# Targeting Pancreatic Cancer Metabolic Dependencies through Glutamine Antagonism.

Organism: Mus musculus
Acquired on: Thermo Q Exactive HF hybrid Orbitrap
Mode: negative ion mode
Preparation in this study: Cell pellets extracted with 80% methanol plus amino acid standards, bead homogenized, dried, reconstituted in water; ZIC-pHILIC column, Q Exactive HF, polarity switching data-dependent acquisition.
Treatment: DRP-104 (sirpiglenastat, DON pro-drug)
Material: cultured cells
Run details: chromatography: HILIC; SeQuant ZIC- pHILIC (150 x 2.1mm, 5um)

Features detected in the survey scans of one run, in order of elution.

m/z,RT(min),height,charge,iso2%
487.5140,25.15,3.4e4,-,-
121.9286,25.15,3.3e4,-,-
370.8712,25.15,3.0e4,-,-
78.0306,25.17,1.2e5,-,-
157.1221,25.17,4.5e4,-,-
78.0537,25.17,3.6e4,-,-
178.9330,25.17,3.1e4,-,-
162.9354,25.17,2.9e4,-,-
121.9554,25.17,2.9e4,-,-
166.9960,25.19,3.9e4,-,-
206.8961,25.19,3.7e4,-,-
141.0077,25.21,9.0e4,-,-
91.0054,25.21,7.1e4,-,-
206.0458,25.21,3.7e4,-,-
310.8773,25.21,3.5e4,-,-
127.8959,25.23,4.4e4,-,-
170.9957,25.23,3.3e4,-,-
78.0297,25.25,4.9e4,-,-
91.0368,25.30,7.2e4,-,-
116.9332,25.36,4.9e4,-,-
94.9958,25.41,7.1e4,-,-
91.0363,25.41,6.1e4,-,-
101.0024,25.41,4.4e4,-,-
114.9351,25.43,1.8e5,-,-
100.9657,25.43,3.5e4,-,-
94.9625,25.48,7.6e4,-,-
91.0049,25.48,6.4e4,-,-
114.9004,25.48,3.3e4,-,-
116.9273,25.52,1.5e5,-,-
196.8660,25.52,9.6e4,-,-
94.9962,25.52,9.0e4,-,-
135.9698,25.52,5.8e4,-,-
232.9238,25.52,3.8e4,-,-
157.1225,25.52,2.8e4,-,-
156.9075,25.55,4.9e4,1,21
408.8532,25.57,7.7e4,1,-
194.9052,25.57,6.0e4,-,-
375.8679,25.57,4.5e4,-,-
94.9628,25.59,9.3e4,-,-
355.8716,25.59,4.6e4,-,-
522.8043,25.62,3.0e4,-,-
173.9565,25.62,2.8e4,-,-
416.8408,25.64,1.6e5,1,3
350.8693,25.64,1.4e5,-,-
456.8331,25.64,5.6e4,-,-
310.8770,25.66,1.5e5,-,-
284.8975,25.66,2.9e4,-,-
472.8071,25.69,3.2e4,-,-
424.8276,25.69,3.2e4,1,-
157.1222,25.69,2.8e4,-,-
432.8144,25.71,8.9e4,-,-
170.9961,25.71,5.8e4,-,-
91.0049,25.71,5.4e4,-,-
178.9332,25.73,1.5e5,-,-
326.8507,25.73,1.1e5,1,11
366.8429,25.73,9.3e4,-,-
91.0373,25.73,4.3e4,-,-
167.0568,25.73,2.9e4,-,-
488.7806,25.73,2.8e4,-,-
448.7885,25.76,5.9e4,-,-
260.8792,25.78,2.0e5,-,-
95.9790,25.78,1.7e5,-,-
382.8170,25.78,7.9e4,-,-
464.7621,25.78,5.3e4,-,-
342.8244,25.81,1.1e5,-,-
94.9966,25.81,9.1e4,-,-
91.0365,25.83,6.6e4,-,-
222.8845,25.90,4.5e4,-,-
182.9303,25.93,4.8e4,-,-
94.9960,25.99,9.5e4,-,-
430.7381,25.99,4.0e4,-,-
91.0047,25.99,2.7e4,-,-
74.9667,26.02,9.7e4,-,-
94.9632,26.02,5.5e4,-,-
194.9068,26.02,2.9e4,-,-
121.9235,26.02,2.7e4,-,-
496.7102,26.04,5.0e4,-,-
278.8510,26.04,3.0e4,-,-
94.9628,26.06,1.0e5,-,-
116.9353,26.06,8.2e4,-,-
95.9676,26.06,4.7e4,-,-
376.7702,26.06,3.2e4,-,-
512.6837,26.06,3.1e4,-,-
292.8270,26.08,1.5e5,1,24
72.9575,26.08,4.7e4,-,-
336.8165,26.08,3.0e4,-,-
374.7721,26.11,1.0e5,-,-
116.9808,26.11,8.1e4,-,-
94.9624,26.13,8.8e4,-,-
116.9333,26.13,5.0e4,-,-
358.7985,26.15,1.3e5,1,25
95.9672,26.15,4.7e4,-,-
72.9572,26.15,4.0e4,-,-
414.7648,26.18,6.3e4,-,-
169.0973,26.20,7.3e4,-,-
72.9800,26.20,3.1e4,-,-
121.9213,26.20,2.9e4,-,-
89.0417,26.22,1.4e5,-,-
116.9813,26.22,5.9e4,-,-
116.9359,26.22,4.6e4,-,-
276.8531,26.29,1.9e5,-,-
398.7906,26.29,6.1e4,-,-
480.7362,26.29,4.5e4,-,-
139.0056,26.29,4.3e4,-,-
91.0048,26.34,4.2e4,-,-
464.7623,26.34,3.8e4,-,-
166.0917,26.34,2.8e4,-,-
95.9791,26.36,1.8e5,-,-
342.8245,26.36,1.1e5,1,-
196.8661,26.36,8.6e4,-,-
91.0369,26.36,6.5e4,-,-
93.0177,26.38,6.4e4,-,-
382.8172,26.38,5.6e4,-,-
120.9711,26.38,3.6e4,-,-
165.0187,26.38,2.9e4,-,-
260.8793,26.40,1.9e5,-,-
94.9967,26.40,8.6e4,-,-
139.0060,26.40,6.3e4,-,-
326.8509,26.43,1.1e5,-,-
448.7884,26.43,3.6e4,-,-
168.0492,26.43,2.7e4,-,-
94.9623,26.45,7.9e4,-,-
121.9221,26.45,2.7e4,-,-
94.9964,26.47,1.1e5,-,-
166.0915,26.47,2.9e4,-,-
94.9628,26.52,1.1e5,-,-
172.9158,26.52,2.8e4,-,-
366.8430,26.54,5.3e4,-,-
167.0569,26.54,3.4e4,-,-
178.9333,26.57,1.5e5,-,-
139.0059,26.57,7.0e4,-,-
432.8145,26.57,3.4e4,-,-
94.9962,26.59,1.1e5,-,-
91.0053,26.59,6.6e4,-,-
94.9622,26.61,5.5e4,-,-
91.0047,26.61,3.1e4,-,-
416.8408,26.64,3.7e4,-,-
121.9225,26.66,2.6e4,-,-
310.8770,26.73,9.1e4,-,-
350.8692,26.73,6.1e4,-,-
139.0060,26.75,8.8e4,-,-
121.9224,26.75,2.7e4,-,-
132.8666,26.78,4.0e4,-,-
172.9991,26.82,3.6e4,-,-
166.0929,26.82,3.0e4,-,-
94.9629,26.89,1.1e5,-,-
91.0054,26.89,6.2e4,-,-
172.9162,26.89,3.7e4,-,-
127.9830,26.89,3.0e4,-,-
166.0150,26.89,3.0e4,-,-
76.9568,26.89,2.7e4,-,-
140.9769,26.92,3.8e4,-,-
167.0572,26.94,3.5e4,-,-
94.9963,26.96,1.1e5,-,-
91.0365,26.96,6.4e4,-,-
165.0186,26.96,5.3e4,-,-
172.9978,26.96,3.5e4,-,-
166.0918,26.96,2.9e4,-,-
76.9813,26.99,2.6e4,-,-
172.9170,27.01,3.3e4,-,-
126.9039,27.03,9.5e4,-,-
400.8669,27.06,3.6e4,-,-
172.9154,27.06,3.5e4,-,-
94.9625,27.08,9.9e4,-,-
91.0050,27.08,5.5e4,-,-
94.9965,27.15,1.2e5,-,-
76.9811,27.15,2.7e4,-,-
128.0357,27.15,2.7e4,-,-
91.0369,27.17,6.3e4,-,-
91.0054,27.22,6.2e4,-,-
172.9165,27.26,4.0e4,-,-
166.0153,27.26,3.1e4,-,-
127.9832,27.26,2.9e4,-,-
114.9351,27.28,1.3e5,-,-
168.0494,27.28,2.6e4,-,-
94.9961,27.31,1.2e5,-,-
172.9990,27.38,4.0e4,-,-
166.0929,27.38,3.0e4,-,-
114.9351,27.40,1.2e5,-,-
121.9202,27.42,2.7e4,-,-
166.0141,27.44,2.9e4,-,-
155.9459,27.49,3.8e4,-,-
121.9191,27.51,2.8e4,-,-
154.9593,27.51,2.7e4,-,-
94.9631,27.53,9.2e4,-,-
94.9627,27.60,1.2e5,-,-
94.9959,27.60,9.1e4,-,-
128.0347,27.60,3.1e4,-,-
91.0051,27.63,5.9e4,-,-
172.9155,27.63,4.2e4,-,-
127.9825,27.63,2.9e4,-,-
91.0365,27.65,5.8e4,-,-
172.9977,27.65,3.8e4,-,-
166.0916,27.65,2.9e4,-,-
76.9565,27.65,2.7e4,-,-
166.0140,27.65,2.7e4,-,-
76.9810,27.65,2.6e4,-,-
94.9963,27.67,1.1e5,-,-
168.0492,27.69,2.7e4,-,-
121.9205,27.72,2.8e4,-,-
114.9351,27.78,1.3e5,-,-
139.0059,27.88,9.8e4,-,-
91.0363,27.88,4.3e4,-,-
91.0049,27.90,5.2e4,-,-
172.9151,27.90,3.5e4,-,-
94.9965,27.95,1.2e5,-,-
167.0568,27.97,3.2e4,-,-
127.9827,28.00,3.0e4,-,-
121.9222,28.00,2.7e4,-,-
94.9629,28.02,1.2e5,-,-
172.9161,28.02,4.3e4,-,-
166.0148,28.02,3.2e4,-,-
76.9567,28.02,2.7e4,-,-
114.9351,28.04,1.2e5,-,-
139.0060,28.04,9.3e4,-,-
91.0053,28.04,6.3e4,-,-
114.9351,28.16,1.4e5,-,-
194.9395,28.23,2.7e4,-,-
155.9463,28.25,3.4e4,-,-
94.9628,28.30,1.1e5,-,-
94.9957,28.30,6.2e4,-,-
91.0055,28.30,5.9e4,-,-
172.9165,28.30,4.0e4,-,-
91.0363,28.30,3.4e4,-,-
166.0152,28.30,3.1e4,-,-
127.9832,28.30,2.9e4,-,-
121.9202,28.34,2.7e4,-,-
114.9351,28.39,1.3e5,-,-
166.0154,28.39,3.1e4,-,-
91.0368,28.43,5.8e4,-,-
166.0914,28.46,2.9e4,-,-
167.0570,28.46,2.8e4,-,-
125.8987,28.50,8.5e4,-,-
94.9964,28.52,1.1e5,-,-
172.9986,28.52,4.0e4,-,-
91.0370,28.59,5.6e4,-,-
94.9632,28.62,8.9e4,-,-
140.9774,28.62,2.8e4,-,-
94.9628,28.71,1.1e5,-,-
91.0051,28.71,5.7e4,-,-
172.9155,28.71,3.8e4,-,-
166.0142,28.71,3.0e4,-,-
127.9826,28.71,2.9e4,-,-
76.9566,28.71,2.7e4,-,-
114.9351,28.73,1.2e5,-,-
172.9978,28.77,4.0e4,-,-
167.0570,28.80,3.0e4,-,-
76.9811,28.84,2.8e4,-,-
154.9584,28.84,2.8e4,-,-
91.0366,28.86,5.7e4,-,-
94.9962,28.89,1.1e5,-,-
172.9983,28.89,3.9e4,-,-
166.0922,28.89,3.2e4,-,-
155.9463,28.91,3.1e4,-,-
140.9775,28.95,2.7e4,-,-
172.9992,28.98,3.1e4,-,-
94.9631,29.00,1.1e5,-,-
172.9168,29.00,3.7e4,-,-
166.0156,29.00,3.0e4,-,-
91.0369,29.04,5.8e4,-,-
121.9193,29.04,2.6e4,-,-
94.9967,29.07,9.2e4,-,-
116.9335,29.07,2.7e4,-,-
91.0365,29.16,5.8e4,-,-
168.0494,29.18,2.7e4,-,-
94.9625,29.21,1.0e5,-,-
121.9161,29.21,2.7e4,-,-
114.9351,29.23,1.1e5,-,-
154.9591,29.23,2.8e4,-,-
125.8988,29.25,5.2e4,-,-
94.9630,29.28,1.1e5,-,-
94.9967,29.28,9.3e4,-,-
91.0055,29.28,5.7e4,-,-
165.0186,29.28,5.3e4,-,-
172.9166,29.28,3.7e4,-,-
166.0153,29.28,3.2e4,-,-
167.0569,29.32,3.3e4,-,-
94.9627,29.37,1.1e5,-,-
91.0369,29.41,6.0e4,-,-
172.9987,29.41,3.8e4,-,-
166.0927,29.41,3.3e4,-,-
172.9695,29.46,3.3e4,-,-
121.9187,29.48,2.6e4,-,-
94.9626,29.53,1.0e5,-,-
172.9992,29.53,2.9e4,-,-
94.9965,29.57,1.0e5,-,-
168.0494,29.64,2.7e4,-,-
94.9633,29.78,6.6e4,-,-
91.0365,29.78,6.1e4,-,-
172.9695,29.78,3.7e4,-,-
166.0918,29.78,3.1e4,-,-
76.9811,29.78,2.9e4,1,-
114.9351,29.82,9.4e4,-,-
154.9586,29.85,3.9e4,-,-
91.0051,29.89,5.9e4,-,-
